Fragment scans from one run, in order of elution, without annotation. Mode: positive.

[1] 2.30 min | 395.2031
mz: [71.071, 86.097, 98.062, 98.977, 110.073, 116.068, 121.082, 128.106, 129.108, 132.103, 155.121, 156.087, 164.106, 165.108, 174.075, 197.128, 211.147, 212.129, 217.116, 220.084, 229.156, 230.139, 233.152, 266.126, 275.161, 276.165, 311.158, 322.176]
intensity: [5, 14, 5, 9, 12, 9, 5, 100, 11, 7, 5, 4, 9, 4, 5, 11, 4, 7, 4, 4, 6, 19, 18, 4, 19, 5, 5, 4]

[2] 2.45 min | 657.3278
mz: [70.064, 185.091, 217.119, 218.122, 235.092, 235.120, 266.128, 290.123, 314.171, 315.176, 322.163, 332.145, 333.150, 335.660, 363.174, 363.674, 368.669, 377.664, 378.176, 440.727, 444.725, 468.738, 542.248, 576.299, 597.311, 597.816, 639.320, 639.816]
intensity: [9, 17, 52, 6, 11, 12, 7, 7, 100, 23, 7, 57, 10, 10, 7, 7, 7, 11, 10, 12, 6, 8, 7, 8, 9, 13, 11, 9]

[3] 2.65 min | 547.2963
mz: [104.053, 127.088, 215.139, 221.130, 229.154, 230.139, 233.129, 234.131, 242.091, 247.108, 249.124, 261.123, 262.125, 269.151, 272.161, 279.133, 297.143, 340.134, 350.169, 376.187, 380.181, 419.192, 463.256, 464.259, 475.257, 493.264, 494.273, 502.224]
intensity: [10, 11, 98, 13, 26, 21, 36, 11, 14, 10, 33, 100, 12, 23, 11, 18, 14, 17, 36, 13, 17, 17, 63, 12, 38, 60, 11, 13]

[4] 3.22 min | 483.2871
mz: [70.065, 119.096, 125.074, 130.047, 136.063, 136.075, 140.074, 167.081, 169.133, 181.042, 183.150, 197.130, 211.146, 212.101, 215.138, 226.123, 230.112, 294.181, 308.200, 309.203, 312.190, 316.696, 325.171, 393.283, 394.698, 396.221, 409.243, 410.241]
intensity: [10, 5, 5, 5, 5, 7, 5, 8, 11, 5, 13, 7, 8, 6, 100, 6, 9, 9, 15, 7, 9, 8, 5, 6, 5, 6, 15, 11]

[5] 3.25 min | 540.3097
mz: [70.069, 86.095, 131.072, 141.103, 171.116, 183.114, 183.149, 200.140, 201.124, 201.144, 211.145, 215.138, 216.141, 228.135, 229.154, 230.114, 294.183, 308.197, 310.208, 313.151, 316.186, 329.216, 365.233, 391.232, 409.246, 410.244, 509.309, 537.304]
intensity: [6, 19, 9, 12, 9, 21, 17, 68, 8, 18, 28, 100, 8, 24, 35, 6, 8, 8, 7, 7, 15, 10, 9, 10, 17, 9, 10, 11]

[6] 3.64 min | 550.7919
mz: [70.064, 86.097, 133.061, 136.075, 155.081, 183.149, 211.143, 213.086, 214.089, 217.134, 224.141, 229.154, 230.113, 230.158, 231.115, 235.144, 236.150, 240.171, 245.129, 252.135, 263.139, 337.225, 338.224, 365.219, 366.223, 399.201, 468.263, 484.293]
intensity: [22, 11, 9, 27, 24, 31, 20, 12, 4, 19, 4, 28, 100, 4, 8, 17, 5, 5, 11, 12, 16, 23, 7, 14, 6, 10, 4, 6]

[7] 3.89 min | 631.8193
mz: [70.066, 114.089, 133.061, 136.073, 155.079, 183.148, 213.088, 214.086, 217.136, 229.157, 230.113, 231.116, 235.143, 240.173, 245.128, 252.133, 262.106, 277.157, 305.152, 337.227, 361.175, 365.219, 371.156, 399.205, 549.273, 581.341, 609.340, 610.335]
intensity: [10, 5, 5, 5, 10, 11, 13, 4, 8, 4, 100, 11, 4, 4, 7, 6, 4, 9, 5, 15, 7, 20, 4, 14, 5, 5, 5, 5]

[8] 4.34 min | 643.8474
mz: [70.064, 86.095, 120.079, 131.123, 156.115, 171.150, 195.114, 199.107, 200.114, 209.092, 213.163, 227.104, 228.107, 229.118, 234.132, 245.127, 297.185, 307.167, 342.181, 344.181, 358.210, 359.213, 361.194, 455.264, 472.290, 555.332, 583.326, 584.328]
intensity: [16, 12, 25, 11, 10, 10, 13, 71, 9, 13, 11, 52, 10, 30, 13, 11, 24, 15, 50, 100, 17, 9, 9, 49, 23, 14, 51, 20]

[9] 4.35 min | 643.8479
mz: [70.067, 114.092, 115.094, 120.081, 171.148, 183.112, 185.167, 199.107, 200.112, 213.164, 227.102, 229.119, 241.155, 245.129, 247.037, 247.126, 342.181, 343.185, 344.181, 345.185, 427.273, 455.267, 456.272, 472.294, 486.272, 555.326, 583.327, 584.322]
intensity: [11, 19, 14, 18, 9, 12, 10, 29, 16, 11, 78, 36, 19, 10, 12, 12, 49, 28, 100, 21, 14, 48, 13, 23, 10, 17, 77, 30]

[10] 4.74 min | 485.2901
mz: [158.083, 159.117, 172.099, 173.135, 175.112, 185.132, 199.149, 209.130, 210.138, 213.163, 225.163, 227.144, 227.182, 229.162, 241.199, 257.193, 293.229, 319.243, 320.245, 337.253, 338.254, 412.285, 413.288, 430.294, 431.300, 456.252, 468.247, 470.289]
intensity: [10, 13, 5, 4, 6, 6, 12, 7, 4, 17, 5, 13, 5, 5, 4, 4, 8, 18, 4, 28, 17, 100, 31, 18, 6, 7, 6, 13]

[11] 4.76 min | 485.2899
mz: [133.103, 147.118, 158.079, 159.117, 173.135, 185.098, 199.151, 201.165, 209.134, 210.136, 213.164, 225.165, 227.145, 227.178, 228.148, 229.158, 239.181, 241.198, 251.183, 319.243, 337.253, 338.257, 412.285, 413.286, 430.300, 431.305, 468.247, 470.289]
intensity: [6, 9, 9, 10, 8, 6, 10, 6, 11, 7, 15, 8, 15, 16, 8, 10, 10, 12, 5, 16, 61, 16, 100, 41, 20, 10, 12, 20]

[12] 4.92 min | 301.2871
mz: [95.085, 98.975, 107.088, 113.060, 145.064, 146.056, 159.998, 160.072, 160.991, 167.065, 172.077, 179.001, 179.105, 183.141, 183.175, 185.087, 186.097, 188.070, 197.003, 217.049, 221.959, 239.094, 240.232, 241.236, 241.934, 245.069, 269.129, 285.170]
intensity: [2, 1, 2, 2, 1, 2, 2, 1, 2, 2, 3, 2, 1, 1, 11, 1, 2, 1, 2, 1, 1, 2, 100, 16, 2, 2, 1, 2]

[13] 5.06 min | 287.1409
mz: [74.024, 77.038, 86.097, 91.053, 107.052, 109.103, 131.952, 147.117, 159.072, 159.119, 160.068, 161.130, 166.032, 172.077, 174.052, 175.016, 176.021, 184.114, 185.116, 206.977, 212.107, 213.112, 240.234, 241.234, 268.097, 269.100, 270.186, 271.111]
intensity: [2, 2, 3, 6, 3, 3, 11, 6, 2, 3, 3, 2, 3, 2, 2, 47, 2, 15, 4, 2, 24, 5, 4, 3, 100, 40, 14, 2]

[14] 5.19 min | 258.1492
mz: [98.975, 111.984, 114.946, 142.953, 144.043, 146.060, 155.975, 156.083, 156.982, 158.011, 158.061, 158.997, 159.068, 160.075, 162.053, 172.078, 174.054, 175.067, 176.025, 183.073, 184.075, 185.083, 188.071, 198.091, 199.096, 210.096, 212.106, 258.150]
intensity: [53, 16, 10, 11, 10, 12, 28, 10, 8, 10, 20, 11, 42, 10, 8, 19, 15, 9, 10, 10, 47, 16, 8, 86, 16, 8, 17, 100]

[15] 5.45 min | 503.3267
mz: [159.067, 160.122, 161.099, 162.054, 163.146, 185.089, 186.063, 242.157, 243.155, 244.170, 245.173, 245.207, 259.128, 260.165, 260.260, 261.168, 262.168, 266.155, 270.148, 287.040, 296.088, 302.075, 307.089, 316.230, 331.999, 361.250, 465.281, 501.307]
intensity: [2, 1, 1, 1, 1, 1, 1, 2, 2, 100, 22, 1, 2, 95, 1, 17, 3, 1, 1, 1, 1, 1, 1, 1, 1, 1, 2, 1]

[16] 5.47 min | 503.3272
mz: [123.080, 126.023, 130.062, 134.104, 135.114, 148.110, 168.179, 183.136, 184.079, 210.079, 227.061, 242.157, 244.169, 245.173, 246.177, 249.103, 259.089, 260.165, 261.165, 265.028, 267.056, 292.121, 317.184, 341.238, 345.184, 426.150, 463.215, 499.183]
intensity: [7, 5, 5, 6, 4, 5, 4, 5, 5, 8, 5, 5, 98, 24, 5, 5, 9, 100, 25, 5, 5, 6, 7, 5, 5, 5, 6, 5]

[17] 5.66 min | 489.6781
mz: [184.066, 268.097, 269.101, 271.102, 280.063, 298.075, 305.082, 306.103, 314.088, 316.086, 319.097, 320.104, 324.053, 328.102, 329.108, 333.112, 333.289, 334.118, 335.116, 342.062, 342.117, 343.070, 343.122, 360.078, 370.098, 388.109, 412.113, 489.679]
intensity: [2, 27, 4, 2, 6, 5, 14, 2, 15, 2, 43, 5, 2, 26, 7, 100, 3, 9, 2, 4, 66, 2, 6, 1, 5, 3, 2, 18]

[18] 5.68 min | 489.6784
mz: [212.105, 242.117, 268.097, 269.103, 280.065, 297.102, 298.075, 305.082, 314.086, 316.089, 319.097, 320.103, 324.052, 328.102, 329.104, 330.100, 333.112, 334.115, 335.110, 336.120, 342.067, 342.118, 343.119, 344.110, 370.098, 388.108, 412.112, 489.679]
intensity: [1, 1, 26, 5, 5, 1, 3, 14, 12, 2, 38, 3, 3, 26, 5, 1, 100, 9, 2, 2, 1, 58, 5, 3, 5, 2, 1, 9]

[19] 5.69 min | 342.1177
mz: [85.066, 110.075, 135.041, 184.116, 185.114, 185.928, 197.114, 200.205, 212.106, 213.113, 213.246, 240.099, 240.233, 256.040, 256.098, 268.097, 269.099, 284.089, 293.285, 296.041, 297.120, 301.167, 313.135, 314.081, 327.047, 328.083, 333.117, 340.357]
intensity: [3, 3, 3, 3, 3, 3, 3, 3, 9, 3, 3, 5, 8, 4, 3, 100, 22, 4, 3, 4, 3, 3, 7, 3, 3, 3, 5, 12]

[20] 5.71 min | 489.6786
mz: [184.071, 268.097, 269.099, 270.103, 280.064, 297.103, 298.074, 305.080, 306.084, 314.087, 316.088, 319.096, 320.099, 324.058, 328.103, 329.107, 333.112, 334.116, 335.111, 336.118, 342.065, 342.118, 343.121, 344.118, 370.098, 388.108, 412.110, 489.681]
intensity: [2, 29, 4, 2, 5, 2, 4, 21, 2, 11, 3, 35, 4, 2, 29, 3, 100, 11, 2, 3, 2, 78, 4, 2, 9, 2, 2, 9]

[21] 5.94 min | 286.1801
mz: [110.073, 130.066, 132.079, 133.055, 144.045, 158.059, 159.068, 160.077, 162.056, 172.075, 173.084, 174.055, 175.064, 176.068, 180.081, 183.065, 184.073, 185.083, 186.091, 188.071, 198.092, 200.071, 201.079, 202.087, 212.108, 240.139, 268.169, 286.180]
intensity: [4, 4, 6, 5, 10, 26, 24, 12, 11, 12, 5, 12, 25, 5, 5, 7, 20, 5, 6, 10, 46, 6, 10, 8, 10, 11, 6, 100]

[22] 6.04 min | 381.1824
mz: [105.033, 137.084, 143.118, 148.055, 149.024, 150.025, 169.097, 183.032, 184.074, 189.009, 217.125, 227.028, 233.166, 234.171, 238.071, 245.086, 246.095, 254.865, 256.968, 263.183, 265.060, 283.073, 288.187, 292.113, 305.840, 309.089, 356.974, 381.182]
intensity: [7, 7, 6, 6, 43, 6, 6, 6, 10, 6, 6, 8, 100, 13, 6, 6, 6, 7, 6, 7, 15, 8, 6, 6, 6, 26, 7, 62]

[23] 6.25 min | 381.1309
mz: [95.088, 109.064, 116.071, 124.074, 150.005, 151.039, 160.989, 184.072, 186.987, 199.066, 205.124, 210.080, 215.124, 227.149, 269.945, 282.073, 290.007, 320.257, 343.983, 361.246, 366.291, 381.130]
intensity: [3, 3, 5, 3, 3, 3, 3, 16, 3, 3, 3, 3, 4, 3, 5, 3, 4, 3, 4, 4, 3, 100]

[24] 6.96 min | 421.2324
mz: [101.015, 105.942, 110.070, 125.000, 131.042, 146.982, 148.114, 162.949, 163.011, 167.070, 184.074, 203.045, 221.055, 239.145, 241.175, 244.138, 264.270, 297.987, 321.145, 322.147, 335.165, 362.256, 367.192, 371.263, 372.277, 395.756, 419.258, 421.233]
intensity: [4, 4, 7, 6, 4, 37, 5, 5, 5, 5, 31, 11, 26, 4, 6, 5, 4, 4, 48, 9, 7, 13, 6, 7, 6, 6, 7, 100]

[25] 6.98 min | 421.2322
mz: [113.096, 125.002, 141.089, 146.982, 156.076, 162.950, 180.980, 184.074, 195.068, 203.045, 211.969, 220.100, 221.055, 222.060, 230.139, 251.081, 264.278, 319.197, 319.975, 321.143, 321.211, 322.151, 337.208, 353.757, 362.260, 367.197, 371.273, 421.232]
intensity: [3, 5, 10, 58, 4, 4, 3, 21, 4, 12, 4, 3, 20, 5, 3, 3, 3, 3, 3, 65, 4, 5, 3, 3, 15, 4, 4, 100]

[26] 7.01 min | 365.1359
mz: [71.086, 73.031, 98.985, 101.022, 105.000, 106.005, 106.995, 131.004, 142.014, 148.114, 152.073, 153.060, 162.128, 163.076, 170.198, 177.022, 184.070, 203.178, 210.097, 221.125, 241.122, 255.272, 261.152, 293.183, 303.087, 304.136, 333.144, 365.134]
intensity: [6, 9, 9, 6, 100, 5, 12, 5, 7, 5, 5, 6, 5, 6, 5, 30, 7, 5, 6, 6, 5, 5, 5, 8, 5, 5, 6, 57]

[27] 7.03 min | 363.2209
mz: [71.087, 73.027, 77.003, 85.102, 87.994, 105.001, 106.002, 106.997, 113.133, 123.009, 126.054, 135.116, 136.932, 159.011, 163.075, 177.024, 178.028, 184.077, 187.149, 192.961, 195.031, 240.002, 282.008, 289.123, 296.022, 319.166, 324.149, 324.366]
intensity: [3, 16, 3, 6, 2, 100, 2, 3, 2, 5, 2, 2, 5, 3, 4, 21, 2, 3, 2, 6, 4, 2, 2, 2, 4, 2, 2, 3]

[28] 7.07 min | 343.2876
mz: [67.054, 77.039, 81.068, 86.099, 98.062, 105.034, 106.036, 123.085, 126.967, 130.049, 141.074, 145.098, 163.076, 171.062, 181.095, 183.145, 184.073, 192.957, 210.967, 217.084, 221.985, 239.996, 286.182, 327.078]
intensity: [5, 6, 4, 7, 6, 100, 7, 6, 4, 4, 6, 5, 71, 3, 3, 3, 12, 9, 3, 3, 5, 4, 3, 3]

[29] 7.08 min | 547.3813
mz: [76.042, 104.108, 108.092, 110.070, 143.070, 164.044, 180.098, 184.074, 185.079, 199.128, 210.078, 221.223, 237.219, 242.159, 248.147, 251.137, 374.688, 387.233, 390.826, 391.004, 392.284, 397.311, 423.852, 430.218, 478.344, 495.917, 530.369, 547.381]
intensity: [1, 2, 1, 1, 1, 1, 1, 14, 2, 1, 1, 1, 1, 1, 1, 1, 1, 1, 1, 1, 1, 1, 1, 1, 1, 1, 1, 100]

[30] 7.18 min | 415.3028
mz: [84.082, 119.086, 127.957, 130.085, 132.082, 140.068, 147.079, 148.118, 157.063, 159.113, 166.085, 173.129, 184.074, 205.196, 227.990, 254.084, 265.274, 280.267, 291.089, 295.197, 299.157, 306.146, 311.294, 343.158, 348.989, 360.185, 379.187, 415.303]
intensity: [4, 2, 3, 4, 2, 2, 2, 2, 2, 3, 2, 2, 12, 2, 2, 2, 3, 2, 2, 2, 2, 3, 4, 2, 2, 3, 2, 100]

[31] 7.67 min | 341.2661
mz: [72.042, 81.031, 86.061, 98.978, 105.069, 135.007, 139.071, 151.143, 159.070, 184.074, 194.049, 195.097, 210.078, 211.089, 212.075, 296.294, 341.267]
intensity: [6, 6, 7, 6, 5, 7, 5, 7, 6, 7, 6, 5, 11, 9, 6, 6, 100]

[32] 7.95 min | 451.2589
mz: [121.027, 129.108, 135.055, 149.023, 150.028, 150.127, 176.097, 177.137, 178.122, 184.074, 205.134, 231.150, 232.151, 233.164, 266.073, 274.073, 290.119, 303.243, 304.246, 317.129, 318.136, 337.216, 379.165, 380.183, 394.185, 417.241, 433.259, 451.258]
intensity: [3, 3, 7, 61, 10, 4, 3, 4, 2, 4, 7, 5, 2, 17, 2, 4, 3, 100, 24, 6, 3, 3, 8, 3, 3, 4, 2, 39]

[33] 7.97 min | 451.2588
mz: [121.029, 149.023, 150.026, 150.130, 177.140, 178.121, 184.073, 205.133, 231.151, 232.158, 233.165, 234.170, 246.174, 248.073, 273.202, 274.072, 274.207, 290.119, 303.243, 304.246, 305.247, 317.129, 337.214, 341.298, 349.200, 379.163, 415.236, 451.259]
intensity: [2, 73, 7, 3, 2, 2, 2, 12, 7, 7, 18, 4, 3, 2, 2, 2, 3, 3, 100, 21, 4, 6, 2, 2, 2, 8, 4, 55]

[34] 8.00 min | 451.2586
mz: [121.026, 135.053, 149.023, 150.030, 150.123, 151.141, 161.071, 177.139, 205.132, 231.152, 232.155, 233.165, 234.168, 246.170, 265.059, 290.119, 303.243, 304.246, 305.247, 317.132, 319.196, 337.202, 344.150, 363.170, 379.164, 416.245, 433.247, 451.259]
intensity: [5, 4, 70, 7, 4, 3, 13, 5, 17, 9, 5, 12, 7, 6, 4, 5, 100, 33, 3, 6, 5, 4, 4, 4, 5, 3, 9, 47]

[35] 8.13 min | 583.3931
mz: [98.984, 99.079, 101.056, 116.034, 117.091, 155.008, 155.109, 182.189, 184.072, 194.155, 216.097, 221.057, 232.065, 237.151, 296.917, 315.206, 341.296, 365.941, 373.305, 385.213, 387.197, 390.255, 435.272, 527.897, 558.137, 563.378, 583.391]
intensity: [3, 3, 3, 3, 3, 8, 2, 3, 7, 2, 3, 3, 5, 2, 3, 3, 2, 2, 3, 2, 2, 3, 3, 5, 2, 2, 100]

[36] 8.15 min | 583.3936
mz: [69.070, 155.011, 157.106, 157.122, 175.128, 184.077, 187.034, 232.063, 233.098, 235.145, 278.139, 282.279, 296.204, 323.196, 326.110, 336.297, 353.195, 429.301, 447.293, 460.889, 506.344, 525.899, 526.114, 526.904, 543.897, 566.387, 581.336, 583.392]
intensity: [2, 2, 3, 3, 2, 3, 2, 2, 2, 2, 2, 2, 2, 2, 3, 2, 2, 2, 3, 2, 3, 4, 3, 4, 2, 2, 2, 100]

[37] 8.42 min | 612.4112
mz: [81.030, 89.058, 117.092, 146.097, 157.102, 172.103, 184.074, 220.035, 228.982, 239.079, 239.152, 241.060, 308.218, 331.210, 351.207, 368.118, 371.242, 390.258, 396.028, 407.272, 441.210, 447.295, 529.253, 529.885, 552.362, 553.387, 610.366, 612.413]
intensity: [2, 2, 2, 2, 3, 2, 6, 2, 2, 2, 2, 2, 2, 2, 3, 2, 3, 2, 2, 2, 2, 5, 2, 2, 2, 3, 3, 100]

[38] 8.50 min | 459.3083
mz: [80.055, 104.066, 135.128, 136.059, 138.064, 153.100, 178.084, 184.074, 266.121, 286.162, 376.203, 457.347, 459.307]
intensity: [2, 3, 3, 3, 2, 2, 3, 3, 2, 2, 2, 48, 100]

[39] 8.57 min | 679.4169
mz: [86.097, 95.085, 124.998, 136.061, 144.067, 184.073, 185.078, 186.077, 217.077, 227.132, 252.136, 261.167, 292.315, 325.212, 346.194, 379.276, 421.257, 422.263, 439.213, 508.278, 538.401, 539.442, 603.255, 618.362, 636.383, 668.930, 677.405, 679.417]
intensity: [1, 1, 2, 1, 1, 44, 3, 1, 1, 2, 1, 1, 1, 6, 1, 1, 1, 1, 1, 1, 1, 1, 1, 1, 1, 1, 2, 100]

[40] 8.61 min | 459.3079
mz: [82.034, 106.076, 107.084, 120.067, 132.102, 135.082, 153.054, 155.072, 159.117, 175.119, 181.054, 184.072, 199.070, 204.039, 227.130, 232.975, 263.104, 285.173, 285.194, 313.299, 313.957, 459.309]
intensity: [6, 5, 5, 6, 4, 7, 8, 5, 4, 5, 7, 4, 4, 4, 4, 4, 4, 6, 4, 4, 5, 100]

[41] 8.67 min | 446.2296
mz: [101.095, 132.103, 134.029, 187.097, 188.078, 206.984, 222.086, 227.177, 232.061, 239.107, 241.115, 251.054, 275.076, 304.114, 308.099, 315.111, 325.087, 334.105, 335.112, 336.115, 337.122, 361.156, 409.784, 446.232]
intensity: [5, 11, 7, 6, 5, 6, 5, 7, 6, 6, 5, 5, 5, 5, 5, 5, 5, 19, 16, 12, 10, 10, 5, 100]

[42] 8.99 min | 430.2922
mz: [120.081, 127.036, 132.028, 149.060, 156.135, 173.082, 177.014, 181.090, 185.076, 195.060, 209.076, 217.191, 223.138, 229.125, 274.225, 299.129, 305.246, 311.293, 312.299, 318.170, 391.172, 428.307, 428.339, 430.292]
intensity: [5, 4, 5, 12, 4, 5, 4, 4, 5, 5, 4, 4, 4, 5, 5, 5, 6, 6, 8, 23, 4, 4, 20, 100]

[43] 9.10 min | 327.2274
mz: [70.072, 108.085, 123.078, 130.123, 165.092, 165.163, 174.104, 184.206, 186.221, 189.129, 198.130, 198.187, 269.083, 284.293, 285.298, 327.226]
intensity: [32, 26, 26, 25, 26, 21, 37, 36, 57, 23, 23, 24, 24, 35, 43, 100]

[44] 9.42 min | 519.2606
mz: [146.097, 163.075, 174.089, 184.071, 199.108, 205.151, 239.233, 255.123, 258.112, 260.164, 308.118, 323.151, 355.280, 375.254, 391.292, 407.241, 504.401, 517.365, 519.260]
intensity: [3, 3, 3, 5, 3, 3, 4, 4, 2, 4, 2, 3, 2, 3, 2, 2, 3, 17, 100]

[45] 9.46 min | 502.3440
mz: [122.099, 134.094, 146.058, 189.170, 197.125, 213.069, 241.099, 242.095, 251.047, 263.165, 330.131, 343.155, 347.153, 351.080, 353.254, 374.185, 375.195, 381.247, 429.168, 443.253, 444.258, 460.339, 462.310, 500.503, 502.344]
intensity: [2, 2, 2, 2, 2, 2, 12, 3, 2, 2, 2, 2, 2, 2, 2, 4, 2, 2, 2, 3, 2, 2, 3, 2, 100]

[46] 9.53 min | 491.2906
mz: [133.027, 149.025, 210.056, 245.167, 246.166, 249.067, 250.070, 254.044, 263.046, 265.063, 281.058, 305.126, 331.178, 335.174, 343.276, 347.175, 348.180, 349.188, 361.154, 362.156, 363.170, 375.169, 376.171, 379.166, 380.165, 393.180, 473.280, 491.287]
intensity: [8, 12, 6, 4, 4, 5, 7, 5, 10, 3, 4, 3, 4, 8, 11, 100, 29, 6, 21, 20, 7, 26, 10, 21, 5, 4, 4, 15]

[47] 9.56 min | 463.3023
mz: [80.024, 135.121, 141.050, 183.058, 218.161, 237.151, 239.082, 241.066, 351.180, 353.200, 370.340, 424.266, 461.398, 463.303]
intensity: [7, 5, 5, 5, 5, 5, 6, 6, 16, 6, 5, 5, 8, 100]

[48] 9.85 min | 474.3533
mz: [107.050, 140.999, 153.053, 155.070, 169.047, 169.064, 173.081, 183.066, 232.096, 251.045, 251.106, 305.130, 306.134, 307.111, 308.117, 360.217, 361.194, 362.230, 363.173, 363.234, 375.324, 413.276, 414.274, 417.258, 419.241, 472.332, 472.483, 474.355]
intensity: [1, 2, 2, 1, 2, 2, 1, 1, 1, 9, 2, 2, 1, 9, 1, 5, 3, 18, 8, 6, 1, 2, 2, 1, 1, 3, 1, 100]

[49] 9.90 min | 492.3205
mz: [71.085, 135.045, 156.103, 167.070, 177.087, 223.041, 225.066, 226.068, 237.070, 250.061, 251.042, 251.062, 268.071, 269.075, 278.081, 284.258, 307.110, 308.113, 335.178, 337.188, 362.186, 363.188, 364.180, 380.197, 381.201, 382.208, 419.245, 492.320]
intensity: [1, 1, 1, 1, 1, 1, 9, 1, 2, 3, 1, 1, 2, 1, 1, 1, 2, 1, 1, 1, 20, 7, 1, 15, 5, 1, 1, 100]

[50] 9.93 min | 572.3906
mz: [147.045, 149.059, 181.084, 202.123, 220.133, 222.123, 230.120, 239.057, 247.105, 248.090, 248.128, 249.133, 266.137, 267.140, 288.121, 317.173, 331.237, 348.144, 359.227, 377.240, 400.245, 401.253, 460.269, 461.299, 512.369, 513.373, 514.376, 572.391]
intensity: [2, 2, 2, 9, 4, 2, 2, 2, 4, 5, 26, 5, 6, 2, 5, 3, 5, 4, 2, 3, 12, 4, 16, 11, 14, 4, 2, 100]

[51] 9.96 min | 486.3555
mz: [89.061, 118.086, 167.068, 169.084, 173.081, 209.081, 224.206, 243.154, 249.154, 261.103, 275.125, 282.279, 284.269, 346.278, 374.231, 375.233, 484.442, 486.354]
intensity: [2, 1, 2, 2, 1, 3, 2, 2, 2, 1, 2, 2, 2, 1, 31, 12, 2, 100]

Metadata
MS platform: impact
Sample: run type: medium control; medium: Winstanley artificial sputum medium; time: 72 h; setting: static 24-well plate, 37 C
Data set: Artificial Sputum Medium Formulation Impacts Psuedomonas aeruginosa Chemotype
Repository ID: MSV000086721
